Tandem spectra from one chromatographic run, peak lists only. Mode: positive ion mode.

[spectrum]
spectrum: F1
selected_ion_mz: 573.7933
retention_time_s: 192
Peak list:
104.0526(544)
110.0699(377)
129.1032(999)
136.0741(361)
141.0652(350)
146.0621(553)
147.1158(470)
155.0800(420)
173.1267(422)
175.1194(483)
185.0926(387)
187.1094(405)
199.1056(359)
201.0873(359)
201.1211(385)
226.1187(788)
244.1274(400)
257.1559(429)
258.1468(792)
274.1013(361)
357.1737(538)
565.2715(396)

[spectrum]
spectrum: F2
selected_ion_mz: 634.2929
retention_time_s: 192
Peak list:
120.0815(224)
129.1005(237)
147.1149(273)
156.0797(179)
159.0768(161)
172.0620(197)
189.0840(185)
201.1210(143)
210.0856(199)
215.1387(195)
216.0973(192)
217.0818(314)
235.1073(999)
244.0911(170)
259.0930(271)
263.1009(208)
268.0875(149)
301.1052(250)
444.2084(226)
461.2370(151)
494.2403(144)
574.3151(210)

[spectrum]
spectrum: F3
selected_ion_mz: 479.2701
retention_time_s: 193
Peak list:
110.0722(362)
120.0811(382)
129.1012(961)
155.0817(619)
158.0924(695)
167.0801(322)
171.1125(999)
175.1187(953)
181.0958(692)
187.1445(662)
199.1056(985)
201.1220(438)
213.0873(345)
215.1397(815)
217.1320(390)
226.1184(613)
229.1237(626)
282.1462(352)
300.1592(779)
317.1932(577)
428.7469(407)
446.2347(655)

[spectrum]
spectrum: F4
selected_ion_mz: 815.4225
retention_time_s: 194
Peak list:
147.1089(392)
231.0981(486)
241.0789(495)
258.1064(739)
286.1393(930)
300.1557(569)
342.1249(408)
343.1280(439)
357.1790(999)
360.1455(694)
371.1914(773)
413.1659(594)
442.2323(423)
470.2632(596)
471.2232(412)
471.2665(394)
541.2928(450)
610.3195(468)
638.3083(405)
709.3500(650)
726.3813(640)
815.4315(874)

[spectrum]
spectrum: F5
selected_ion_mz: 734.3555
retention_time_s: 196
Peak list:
171.0775(204)
201.0851(288)
231.1701(244)
242.1123(399)
245.0752(351)
268.0932(198)
286.1030(232)
314.0986(318)
316.1132(383)
379.1266(447)
397.1334(682)
398.1366(252)
415.1443(892)
441.1596(228)
468.1709(386)
476.2012(303)
486.1814(782)
487.1861(213)
504.1925(999)
599.2650(381)
617.2742(619)
734.3574(396)

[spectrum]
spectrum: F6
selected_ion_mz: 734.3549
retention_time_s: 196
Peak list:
171.0772(341)
231.1695(364)
242.1143(447)
245.0737(307)
286.1021(405)
314.0993(381)
332.1096(431)
357.1395(371)
379.1258(642)
397.1340(889)
415.1439(751)
433.1594(357)
441.1601(300)
468.1691(539)
476.1972(306)
486.1823(999)
504.1926(766)
505.1958(442)
589.2877(305)
599.2672(315)
617.2787(563)
734.3607(315)

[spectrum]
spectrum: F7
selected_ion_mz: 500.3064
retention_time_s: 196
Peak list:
157.1324(199)
185.1283(408)
186.1315(68)
197.1305(45)
217.1177(999)
218.1204(155)
316.1867(53)

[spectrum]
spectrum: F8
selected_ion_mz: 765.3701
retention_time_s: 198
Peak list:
110.0703(332)
167.0910(185)
175.1178(150)
195.0871(245)
224.1143(150)
252.1109(137)
309.1310(122)
337.1980(253)
365.1931(195)
366.1953(127)
422.2150(197)
465.2561(138)
651.8035(195)
662.8059(135)
680.3156(130)
708.8278(143)
709.3340(137)
745.3887(138)
756.3699(120)
756.8631(180)
757.3557(143)
765.3694(999)

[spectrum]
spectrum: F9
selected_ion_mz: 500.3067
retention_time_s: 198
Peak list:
110.0703(112)
129.0654(109)
129.1028(161)
136.0739(211)
143.1161(133)
146.0945(101)
157.1325(204)
185.1278(515)
187.1111(101)
197.1261(109)
199.1036(155)
201.1236(146)
209.1387(113)
211.1174(134)
212.0991(126)
217.1175(999)
218.1216(204)
230.0771(104)
239.1134(216)
240.0986(166)
257.1257(101)
316.1888(107)

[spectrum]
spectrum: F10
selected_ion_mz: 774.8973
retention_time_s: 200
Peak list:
102.0566(126)
141.1010(111)
169.0959(373)
213.0857(313)
240.1336(501)
241.0814(232)
258.1448(170)
259.0913(157)
316.1121(133)
326.1679(138)
342.1279(999)
360.1371(279)
408.2202(215)
413.1654(611)
414.1684(178)
431.1761(336)
472.2751(292)
473.2720(113)
479.2590(125)
559.8098(193)
560.3102(149)
640.3655(310)

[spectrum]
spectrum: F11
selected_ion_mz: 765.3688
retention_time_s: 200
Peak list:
110.0713(198)
167.0924(252)
175.1179(311)
195.0857(163)
231.0459(140)
234.0949(142)
243.1290(140)
252.1084(225)
255.0603(146)
337.1984(417)
365.1936(307)
422.2075(162)
423.2122(150)
488.2836(156)
493.2520(203)
533.2422(184)
622.2816(253)
651.7962(158)
663.2952(153)
708.8304(186)
762.4106(182)
765.3667(999)

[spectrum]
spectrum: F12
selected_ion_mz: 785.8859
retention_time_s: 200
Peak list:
147.1136(151)
157.1007(148)
169.0967(213)
187.1129(148)
200.1401(209)
228.1336(313)
240.1334(284)
241.0785(187)
258.1437(200)
259.0918(233)
342.1292(522)
342.1777(184)
343.1322(164)
360.1403(213)
413.1629(390)
431.1756(161)
472.2784(181)
570.7936(168)
571.3036(148)
606.3196(158)
784.3195(197)
785.8900(999)

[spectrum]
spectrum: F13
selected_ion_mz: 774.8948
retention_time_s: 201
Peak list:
130.0489(241)
155.0792(233)
169.0976(308)
175.1194(195)
213.0852(248)
240.1330(684)
241.0792(219)
254.1484(224)
324.1161(202)
342.1278(999)
343.1351(223)
360.1449(440)
361.1379(252)
408.2234(271)
413.1654(936)
431.1802(356)
472.2742(307)
479.2578(268)
559.8075(230)
560.3055(308)
640.3715(356)
772.4729(223)

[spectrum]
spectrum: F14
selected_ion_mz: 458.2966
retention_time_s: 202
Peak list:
110.0721(518)
120.0801(999)
129.1025(808)
136.0764(494)
147.0799(326)
157.1335(305)
158.0939(301)
169.0985(342)
173.1269(750)
175.1184(505)
183.1117(866)
185.1678(513)
187.1033(350)
187.1427(399)
201.1211(447)
208.0977(380)
211.1089(389)
227.1192(312)
242.1489(866)
243.1357(406)
297.1108(385)
375.2031(429)

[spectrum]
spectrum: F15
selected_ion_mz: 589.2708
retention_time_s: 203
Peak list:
129.1033(69)
141.1003(43)
143.1162(44)
147.1114(50)
157.1334(999)
158.1368(88)
175.1186(65)
185.1283(387)
185.1635(82)
186.1286(59)
201.1220(43)
250.1237(42)
272.1694(147)
282.0902(46)
284.1961(46)

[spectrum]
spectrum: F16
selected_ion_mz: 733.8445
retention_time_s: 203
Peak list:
143.1178(50)
147.1125(67)
159.0777(65)
187.0694(82)
215.1383(51)
217.0822(56)
227.0659(401)
245.0766(251)
248.1602(91)
258.1075(98)
286.1012(67)
288.1183(234)
298.1038(58)
316.1138(999)
317.1149(119)
349.2072(166)
350.2096(48)
387.1501(566)
388.1515(130)
462.2939(71)
486.2190(79)
502.1786(44)

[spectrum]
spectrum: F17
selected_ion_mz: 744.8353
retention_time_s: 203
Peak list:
129.1005(144)
130.0860(154)
136.0750(70)
147.1123(107)
157.1342(66)
227.0667(299)
230.1468(71)
245.0767(118)
248.1591(175)
288.1162(164)
316.1138(573)
317.1143(184)
318.1139(94)
349.2054(113)
371.1891(67)
387.1490(350)
388.1547(82)
462.2998(77)
486.2497(70)
623.2249(73)
680.3021(82)
744.8354(999)

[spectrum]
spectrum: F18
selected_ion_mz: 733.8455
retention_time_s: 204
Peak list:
147.1108(112)
159.0747(85)
187.0695(92)
227.0650(308)
227.1004(66)
245.0768(333)
248.1605(111)
258.1064(108)
286.1046(89)
288.1197(428)
289.1211(80)
316.1133(999)
316.1835(212)
317.1154(165)
318.1188(70)
330.1645(67)
349.2077(209)
355.1251(79)
387.1501(579)
388.1515(169)
462.2874(158)
486.2193(141)

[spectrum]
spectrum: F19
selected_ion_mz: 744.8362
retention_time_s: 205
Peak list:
110.0715(91)
129.1020(176)
138.0576(96)
227.0667(250)
231.1256(101)
233.0851(91)
243.0927(104)
243.1426(141)
244.0960(112)
245.0785(165)
246.0825(93)
248.1612(203)
249.1596(103)
255.1384(99)
316.1131(403)
349.2063(157)
371.1876(91)
387.1485(201)
388.1541(94)
640.7746(94)
736.3345(99)
744.8357(999)

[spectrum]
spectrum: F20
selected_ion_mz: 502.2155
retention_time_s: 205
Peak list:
110.0713(577)
116.0695(514)
120.0810(878)
129.1020(999)
136.0753(613)
141.0650(490)
143.1171(575)
157.1339(615)
158.0917(500)
159.0760(550)
167.0802(492)
173.0920(563)
175.1178(638)
183.0741(741)
185.1650(517)
197.1273(691)
201.1244(471)
215.1370(705)
217.1171(573)
235.1156(510)
243.1329(561)
437.2248(555)

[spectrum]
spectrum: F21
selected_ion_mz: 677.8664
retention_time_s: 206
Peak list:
110.0709(314)
147.1145(274)
157.1324(999)
169.1333(452)
185.1286(888)
186.0854(846)
186.1326(316)
201.0853(278)
213.1577(376)
254.1469(299)
260.1993(326)
300.1289(437)
313.1491(318)
328.1572(312)
385.2029(324)
397.2142(314)
484.2494(409)
543.2546(282)
577.3021(366)
577.7999(322)
673.3880(334)
677.8666(309)

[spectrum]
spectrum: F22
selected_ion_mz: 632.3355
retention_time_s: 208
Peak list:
120.0815(180)
129.1038(208)
136.0755(233)
141.1028(260)
147.0788(123)
159.1131(193)
167.0787(135)
169.0960(262)
175.1177(202)
187.1055(111)
201.1206(139)
213.1196(113)
217.1292(185)
244.0912(111)
244.1421(113)
245.1248(164)
272.1719(999)
273.1721(169)
344.2019(136)
392.2210(134)
455.2415(217)
539.2834(155)

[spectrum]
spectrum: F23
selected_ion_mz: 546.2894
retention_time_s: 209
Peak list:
110.0699(957)
120.0797(376)
127.0879(639)
129.1022(999)
130.0846(677)
131.0808(361)
136.0765(544)
143.1149(376)
155.0821(665)
157.1000(365)
159.0789(473)
169.1355(410)
173.1284(363)
186.0931(379)
198.1223(392)
201.1251(580)
212.1069(484)
226.1187(584)
227.1745(614)
229.1205(540)
235.1099(446)
240.0941(490)

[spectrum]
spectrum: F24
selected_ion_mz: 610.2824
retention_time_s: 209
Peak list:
120.0788(179)
129.1032(220)
136.0750(187)
155.0794(205)
175.1197(379)
185.0907(190)
187.1044(201)
189.0880(223)
189.1199(200)
199.1065(279)
199.1784(210)
201.1239(999)
202.1213(208)
212.1049(179)
215.1405(167)
229.1196(462)
235.1154(171)
324.1257(179)
338.1028(179)
431.7057(311)
476.2496(216)
607.2864(209)

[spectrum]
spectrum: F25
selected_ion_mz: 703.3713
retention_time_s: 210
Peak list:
129.0639(174)
133.0605(239)
171.1132(200)
173.1283(180)
185.1308(181)
198.1257(268)
201.1237(248)
215.1383(219)
216.0977(190)
226.1181(999)
240.1296(214)
243.1109(219)
244.1624(218)
330.1605(183)
340.1566(388)
341.1413(255)
390.1750(223)
488.2104(312)
505.2411(859)
506.2393(429)
701.2959(183)
701.3705(280)

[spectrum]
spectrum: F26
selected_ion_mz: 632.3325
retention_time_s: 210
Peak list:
110.0695(447)
120.0803(270)
129.1049(591)
136.0735(397)
141.1020(287)
159.1113(445)
169.0924(253)
173.1288(245)
175.1192(267)
189.1254(256)
228.1332(264)
239.1106(287)
241.0774(290)
242.1465(262)
245.0820(322)
272.1715(999)
273.1737(351)
312.1547(236)
433.2447(238)
441.1594(240)
455.2424(324)
539.2845(308)

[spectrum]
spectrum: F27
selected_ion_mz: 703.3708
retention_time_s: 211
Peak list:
129.1047(399)
136.0752(306)
156.0765(272)
173.1270(337)
175.1160(279)
187.0742(275)
198.1219(253)
200.1356(222)
217.1323(270)
219.0748(256)
226.1170(937)
229.1541(254)
243.1103(300)
244.0911(292)
340.1618(349)
341.1483(241)
357.1698(235)
390.1754(241)
487.2314(212)
488.2056(341)
505.2378(999)
506.2430(385)

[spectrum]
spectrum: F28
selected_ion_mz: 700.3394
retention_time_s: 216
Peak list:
129.1014(208)
136.0751(298)
155.0809(205)
159.1130(999)
169.1341(155)
187.1070(819)
188.1109(151)
199.0694(166)
226.1157(220)
229.1023(177)
230.1088(218)
245.0755(155)
245.1266(151)
316.1529(156)
358.1622(147)
359.2043(836)
360.2036(155)
428.7161(163)
429.2040(201)
431.1787(439)
505.2370(223)
697.3212(148)

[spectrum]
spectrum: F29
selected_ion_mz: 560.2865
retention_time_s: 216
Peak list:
102.0535(443)
110.0718(916)
120.0808(999)
129.1027(447)
136.0755(464)
147.1114(729)
159.0732(490)
169.0954(488)
173.1321(440)
175.1194(578)
201.1227(980)
202.1285(405)
207.1119(840)
215.1373(559)
226.1236(488)
228.1364(625)
229.1197(684)
242.1525(452)
243.1008(561)
255.1449(426)
286.1855(519)
342.2129(452)

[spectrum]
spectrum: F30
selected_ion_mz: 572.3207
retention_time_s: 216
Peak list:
110.0713(578)
120.0797(754)
129.1033(963)
136.0757(999)
155.0784(576)
158.0913(444)
159.1136(467)
169.1318(527)
171.1132(485)
173.1315(635)
175.1158(563)
187.1049(669)
189.0869(405)
197.1281(441)
199.1070(705)
201.1191(444)
209.0930(612)
213.0880(449)
215.1387(462)
226.1180(444)
240.1339(431)
442.2564(452)

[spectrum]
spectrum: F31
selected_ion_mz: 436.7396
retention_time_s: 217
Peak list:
110.0706(75)
120.0816(175)
127.0871(138)
129.1023(208)
130.0863(90)
141.1012(82)
142.0859(237)
147.1136(162)
152.0690(55)
169.0980(95)
173.1274(105)
175.1186(64)
186.1235(63)
187.1078(999)
188.1096(142)
201.1247(70)
215.1022(235)
226.1537(87)
244.1649(557)
245.1673(63)
284.1208(208)
302.1342(106)

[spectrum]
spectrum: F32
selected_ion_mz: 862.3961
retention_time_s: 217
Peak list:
187.1072(297)
274.1058(330)
296.1210(290)
298.1408(356)
301.1920(290)
387.1813(374)
403.2141(356)
405.1410(287)
414.1627(423)
442.2112(310)
470.1843(341)
483.2291(282)
487.2176(469)
563.2134(530)
600.2844(284)
630.2822(290)
648.2996(448)
658.2853(833)
676.2987(999)
679.2999(305)
860.4448(343)
862.4006(953)

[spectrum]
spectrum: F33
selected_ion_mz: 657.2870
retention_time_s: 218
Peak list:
120.0808(658)
129.1012(700)
141.0983(341)
157.0975(485)
185.0918(253)
186.1236(246)
215.1366(402)
216.0981(356)
217.0799(266)
224.1009(254)
235.1062(392)
242.1117(999)
245.1241(263)
269.1161(448)
361.1850(563)
362.1860(300)
371.1713(366)
389.1807(434)
458.1982(237)
476.2177(327)
655.3203(244)
657.2888(494)

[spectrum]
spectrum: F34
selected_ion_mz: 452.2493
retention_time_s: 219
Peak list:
110.0719(514)
120.0801(999)
129.1024(545)
130.0621(433)
130.0857(419)
143.1158(295)
147.0450(765)
147.1121(333)
155.1162(274)
159.0909(768)
163.0388(525)
175.1187(296)
187.1079(611)
200.1404(425)
204.1004(868)
219.0777(330)
220.0974(483)
244.0906(411)
244.1654(443)
248.1579(365)
292.2019(753)
308.1949(348)

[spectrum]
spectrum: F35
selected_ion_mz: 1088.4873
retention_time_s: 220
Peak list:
129.1037(93)
213.0885(50)
226.1130(49)
244.1312(65)
344.1222(56)
427.2039(46)
454.2205(49)
472.2257(53)
530.1859(120)
569.2568(107)
643.2744(83)
644.2764(49)
700.2916(55)
732.3187(134)
733.3206(71)
860.4016(54)
886.3588(68)
971.4311(56)
971.4670(49)
999.4504(109)
1000.4602(66)
1088.4923(999)

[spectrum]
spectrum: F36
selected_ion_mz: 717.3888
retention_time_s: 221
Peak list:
120.0793(70)
171.1106(60)
185.1646(87)
192.1038(61)
198.1229(167)
213.1560(73)
226.1182(600)
227.1188(80)
229.1541(62)
243.1064(61)
258.1118(63)
280.1294(77)
340.1630(240)
341.1478(90)
390.1718(77)
408.1917(69)
460.2223(79)
487.2328(70)
488.2096(204)
505.2404(999)
506.2424(240)
717.3995(79)

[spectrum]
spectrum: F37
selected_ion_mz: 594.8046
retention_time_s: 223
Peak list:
110.0705(468)
120.0809(487)
129.1025(573)
130.0853(457)
136.0753(542)
143.1171(505)
146.0668(233)
147.1130(662)
159.0911(239)
171.0747(341)
171.1125(323)
187.1404(265)
201.1212(361)
215.1362(372)
244.1636(253)
270.1392(270)
312.1565(251)
333.1559(238)
440.2121(239)
485.1790(306)
530.2442(242)
594.8020(999)

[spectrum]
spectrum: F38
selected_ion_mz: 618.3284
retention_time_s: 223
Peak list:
129.1027(182)
136.0762(220)
147.1134(208)
157.1331(879)
158.1362(106)
173.1278(668)
185.1281(566)
201.1220(217)
215.1002(96)
226.1535(132)
244.1650(999)
245.0764(210)
245.1694(161)
268.1631(233)
286.1761(214)
328.1145(241)
339.2415(130)
343.2319(142)
346.1242(290)
427.1837(103)
491.1786(106)
540.0065(227)

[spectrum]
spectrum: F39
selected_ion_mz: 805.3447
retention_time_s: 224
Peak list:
153.0671(367)
171.0751(339)
227.0680(410)
242.1149(516)
245.0758(879)
286.1017(589)
286.1718(335)
296.0826(559)
314.0982(417)
357.1413(340)
375.1533(351)
379.1227(563)
380.1375(398)
397.1374(999)
415.1426(891)
458.1802(340)
468.1693(794)
486.1783(659)
487.1809(403)
504.1881(617)
617.2876(361)
805.3557(497)

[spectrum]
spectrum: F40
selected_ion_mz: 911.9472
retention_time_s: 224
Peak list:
187.0725(75)
197.1263(91)
227.0681(260)
228.0664(132)
245.0768(117)
258.1100(82)
260.1995(187)
286.1386(98)
288.1179(168)
316.1146(999)
317.1174(201)
375.2225(98)
387.1498(532)
388.1543(117)
486.2136(102)
487.2223(94)
670.3460(80)
702.2862(105)
754.3981(122)
909.4686(79)
910.4199(84)
911.9468(600)

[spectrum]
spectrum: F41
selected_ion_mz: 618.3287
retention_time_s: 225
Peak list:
129.1016(182)
136.0747(264)
147.1127(174)
157.1337(920)
173.1280(493)
185.1276(547)
201.1237(171)
237.1225(115)
244.1649(999)
245.0783(293)
245.1672(222)
268.1641(229)
286.1743(150)
328.1127(408)
339.2383(137)
346.1244(332)
393.9712(163)
475.9918(131)
477.9923(181)
491.1783(211)
540.0057(320)
558.0140(163)

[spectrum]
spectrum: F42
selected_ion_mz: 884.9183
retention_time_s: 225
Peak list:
155.0808(64)
173.0568(101)
274.1026(93)
284.0865(133)
302.0981(999)
303.0978(131)
356.1464(65)
373.1682(101)
395.1638(77)
401.1660(561)
402.1674(137)
472.2362(89)
483.2297(73)
497.2737(68)
500.2335(235)
501.2303(133)
587.2670(85)
753.3845(100)
819.3745(88)
819.8777(86)
882.4734(65)
884.9182(101)

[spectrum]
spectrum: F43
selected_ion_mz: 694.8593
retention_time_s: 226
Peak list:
110.0706(309)
129.1045(617)
136.0751(232)
169.0988(307)
169.1310(319)
183.0760(347)
187.1074(279)
197.1263(242)
200.1012(999)
204.1362(240)
212.1035(401)
245.0744(245)
299.1687(427)
351.2024(613)
409.2137(283)
481.2505(266)
499.2543(251)
526.7922(242)
581.3293(229)
581.7992(330)
687.3235(309)
693.3431(244)

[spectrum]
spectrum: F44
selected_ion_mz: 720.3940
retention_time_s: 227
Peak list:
101.0709(270)
141.1012(326)
169.0961(287)
175.1192(246)
183.1113(112)
198.1233(158)
200.1387(120)
226.1178(999)
227.1186(113)
228.1315(120)
297.1553(643)
317.1931(226)
325.1854(274)
368.2284(204)
396.2215(397)
397.2253(123)
446.2327(144)
505.2352(156)
545.3016(110)
684.8718(232)
685.3743(157)
720.3937(675)

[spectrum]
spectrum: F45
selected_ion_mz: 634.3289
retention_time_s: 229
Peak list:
120.0799(284)
127.0850(291)
129.1010(200)
147.1115(221)
155.0822(606)
173.0920(877)
199.1057(476)
200.1404(218)
201.0865(501)
201.1234(270)
226.1524(270)
227.1017(400)
244.1637(999)
245.1681(212)
258.1104(256)
284.1255(410)
329.1444(289)
441.1980(197)
505.7759(541)
506.2788(207)
534.2852(270)
534.7971(203)

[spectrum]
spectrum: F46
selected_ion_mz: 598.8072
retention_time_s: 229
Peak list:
110.0714(250)
129.1012(391)
136.0743(414)
155.1166(298)
173.1263(300)
183.1501(558)
195.1111(297)
199.1076(330)
200.1392(999)
201.1236(281)
227.1024(584)
228.1329(350)
229.1283(268)
234.1451(344)
244.1660(576)
325.1827(403)
330.6922(341)
379.2212(696)
379.7141(434)
466.2816(292)
563.3260(414)
564.3307(401)

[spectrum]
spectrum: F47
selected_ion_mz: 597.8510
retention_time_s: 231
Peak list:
136.0751(999)
155.0823(236)
173.1275(361)
175.1193(354)
183.1491(447)
187.1073(367)
195.1118(317)
200.1376(718)
201.1252(440)
211.1427(287)
227.1018(294)
228.1353(340)
244.1635(564)
282.1662(309)
325.1835(551)
330.6930(382)
369.2233(251)
379.2208(798)
466.2762(370)
474.2603(353)
475.2609(252)
563.3266(603)

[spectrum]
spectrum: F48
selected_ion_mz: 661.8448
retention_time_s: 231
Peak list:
102.0546(459)
110.0697(500)
120.0796(668)
129.1011(999)
136.0756(598)
143.1144(536)
159.0769(915)
187.1098(579)
197.1290(483)
201.1226(634)
213.0888(958)
215.1019(476)
227.0985(488)
231.0938(910)
234.1453(577)
241.0825(523)
244.1669(869)
259.0938(596)
343.2351(485)
345.1373(699)
525.2583(492)
638.3446(598)

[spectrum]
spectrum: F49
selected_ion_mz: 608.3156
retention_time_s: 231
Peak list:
101.0724(261)
120.0805(595)
129.1018(164)
147.1125(167)
183.1484(551)
186.0901(230)
211.1441(638)
231.1126(871)
244.1648(999)
245.1677(181)
249.1232(902)
259.1067(289)
276.1344(208)
310.2108(212)
355.1959(254)
387.1679(235)
393.2497(173)
406.2304(174)
439.2530(214)
502.2516(221)
568.2968(215)
601.3177(212)

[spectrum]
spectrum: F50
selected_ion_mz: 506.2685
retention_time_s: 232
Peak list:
102.0549(351)
110.0720(932)
115.0899(344)
120.0806(999)
129.1014(546)
136.0777(355)
159.0890(428)
167.0891(416)
173.1288(622)
183.1486(395)
185.1657(407)
187.0709(504)
187.1069(906)
187.1437(411)
199.1056(420)
215.0999(360)
223.1615(502)
227.0980(434)
235.1125(374)
244.1621(516)
255.0649(804)
256.0664(344)

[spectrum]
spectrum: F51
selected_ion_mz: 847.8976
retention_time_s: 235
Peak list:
129.1022(796)
130.1040(61)
147.1107(103)
209.0951(60)
213.0856(98)
226.1177(318)
227.1189(67)
240.1364(60)
244.1290(225)
262.1379(135)
355.1606(81)
356.1633(70)
362.1363(76)
373.1712(99)
409.2071(115)
415.1606(85)
537.2986(71)
544.2044(94)
725.8661(64)
844.5092(182)
845.5150(81)
847.8990(999)

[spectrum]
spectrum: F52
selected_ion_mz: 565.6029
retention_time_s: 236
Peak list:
102.0545(117)
104.0530(74)
120.0804(72)
129.1024(999)
130.0859(90)
130.1056(72)
147.1125(128)
185.0917(134)
201.0867(86)
209.0910(108)
213.0864(369)
215.1390(82)
226.1182(302)
240.1338(269)
244.1292(186)
258.1493(71)
262.1389(230)
344.1260(175)
373.1747(65)
409.2072(198)
415.1642(100)
537.3016(102)

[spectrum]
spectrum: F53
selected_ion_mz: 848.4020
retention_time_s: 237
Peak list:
129.1020(707)
130.1043(104)
213.0839(144)
214.0897(88)
226.1178(365)
244.1282(425)
262.1401(182)
304.1611(83)
344.1253(102)
373.1675(124)
409.2112(177)
410.2085(95)
470.2186(84)
486.2581(88)
537.3014(84)
544.2026(157)
666.3470(119)
838.8929(108)
839.3820(82)
845.5256(93)
846.5115(84)
848.4021(999)

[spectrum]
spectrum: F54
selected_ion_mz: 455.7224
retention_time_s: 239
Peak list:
110.0713(560)
119.0484(237)
120.0786(999)
129.1003(274)
130.0863(215)
136.0753(695)
140.0721(199)
147.1140(320)
166.0882(182)
167.0853(255)
173.1306(183)
183.1120(198)
187.1062(233)
201.1216(301)
213.0856(244)
229.1164(230)
235.1167(313)
237.1238(326)
251.1474(200)
282.1234(188)
349.1657(228)
432.1593(191)

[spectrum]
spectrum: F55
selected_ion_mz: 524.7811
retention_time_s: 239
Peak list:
110.0706(724)
120.0800(543)
126.0545(193)
129.1016(457)
136.0750(999)
147.1103(209)
159.0907(457)
171.1488(650)
172.1524(247)
173.1271(261)
175.1200(408)
187.1069(232)
195.0812(189)
199.1422(418)
199.1777(307)
201.1247(300)
284.1389(184)
326.1485(185)
344.1849(244)
398.1709(176)
404.2226(199)
425.7199(184)

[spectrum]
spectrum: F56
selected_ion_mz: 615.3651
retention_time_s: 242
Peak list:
101.0703(401)
118.0859(429)
120.0797(419)
129.1023(574)
136.0762(493)
159.0728(475)
187.0694(401)
189.1211(999)
199.1798(422)
212.1028(951)
215.1399(424)
242.1432(511)
299.1691(890)
300.1570(486)
325.1861(406)
327.1276(639)
342.2006(445)
371.2296(646)
455.2531(417)
470.3007(523)
585.3256(869)
586.3261(670)

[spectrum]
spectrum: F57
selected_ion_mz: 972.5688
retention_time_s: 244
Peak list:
101.0719(107)
136.0782(86)
201.0886(100)
204.0852(88)
209.0913(130)
225.1145(94)
227.0956(104)
230.1086(98)
301.1420(147)
371.1929(89)
414.2313(85)
427.2411(86)
442.2327(95)
458.2255(89)
468.2435(104)
486.2454(85)
579.2478(87)
614.3052(130)
644.0274(80)
955.5486(209)
956.5320(121)
972.5703(999)

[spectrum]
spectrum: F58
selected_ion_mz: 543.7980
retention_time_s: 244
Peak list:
110.0706(499)
120.0809(999)
129.1014(626)
130.0854(521)
136.0745(722)
157.0961(863)
159.0907(537)
169.1325(621)
173.1269(386)
183.1477(607)
185.0922(825)
197.1259(605)
201.1211(409)
215.1396(542)
226.1191(334)
235.1100(382)
254.1152(330)
255.1425(432)
298.1767(476)
391.1416(338)
402.2137(330)
500.2768(357)

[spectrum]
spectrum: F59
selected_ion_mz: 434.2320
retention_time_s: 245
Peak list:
110.0715(263)
120.0822(418)
127.0891(169)
129.1030(280)
136.0763(211)
141.0676(144)
143.0437(172)
147.1132(123)
167.0454(113)
175.1185(193)
184.1081(113)
201.1181(169)
202.1237(121)
207.1202(144)
209.0916(153)
217.0790(242)
226.1149(201)
232.1413(180)
271.0591(999)
272.0606(235)
345.2216(394)
350.7257(112)

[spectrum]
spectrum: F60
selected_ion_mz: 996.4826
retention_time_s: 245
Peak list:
215.1432(222)
231.0958(256)
243.1347(496)
272.1588(239)
296.2000(222)
383.1877(415)
384.1985(243)
401.2004(419)
468.2800(222)
484.2330(251)
486.2856(264)
487.2854(255)
496.2781(272)
514.2820(480)
544.3087(228)
597.3172(325)
708.3601(218)
726.3724(300)
744.3809(312)
889.4338(258)
907.4258(222)
996.4828(999)

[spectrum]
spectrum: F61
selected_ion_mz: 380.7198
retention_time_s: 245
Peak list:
103.0537(270)
104.0555(121)
110.0683(131)
120.0802(999)
129.1026(429)
141.1038(124)
147.1122(124)
167.1154(151)
175.1157(277)
177.1017(183)
183.1492(243)
199.1093(196)
200.1397(152)
201.1237(121)
225.1061(162)
233.1712(121)
241.1107(138)
246.0898(126)
273.1221(291)
288.1364(155)
295.1959(140)
358.1425(133)

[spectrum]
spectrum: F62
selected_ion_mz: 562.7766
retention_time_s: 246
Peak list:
110.0703(404)
120.0786(502)
129.1024(999)
130.0841(280)
136.0756(671)
140.0693(255)
155.0806(291)
159.0888(263)
175.0709(557)
185.0569(543)
186.1221(494)
200.1365(354)
201.1234(519)
217.1396(265)
223.1066(249)
228.1300(250)
235.1423(245)
243.1379(269)
255.0647(336)
300.0828(750)
318.0937(551)
462.2699(238)

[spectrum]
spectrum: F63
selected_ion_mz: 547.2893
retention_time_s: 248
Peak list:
120.0799(790)
129.1013(815)
136.0747(658)
155.0830(330)
157.1321(919)
173.1275(999)
185.0883(490)
185.1263(503)
186.1232(287)
187.1060(399)
187.1456(354)
201.0847(404)
201.1220(740)
215.1021(323)
215.1380(299)
217.0830(481)
226.1151(295)
226.1556(594)
245.0757(405)
314.1663(287)
316.1482(320)
355.1901(399)

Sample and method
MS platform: maXis
Preparation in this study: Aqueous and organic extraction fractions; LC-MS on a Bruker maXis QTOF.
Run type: pooled QC
Dataset: Mouse dataset
Repository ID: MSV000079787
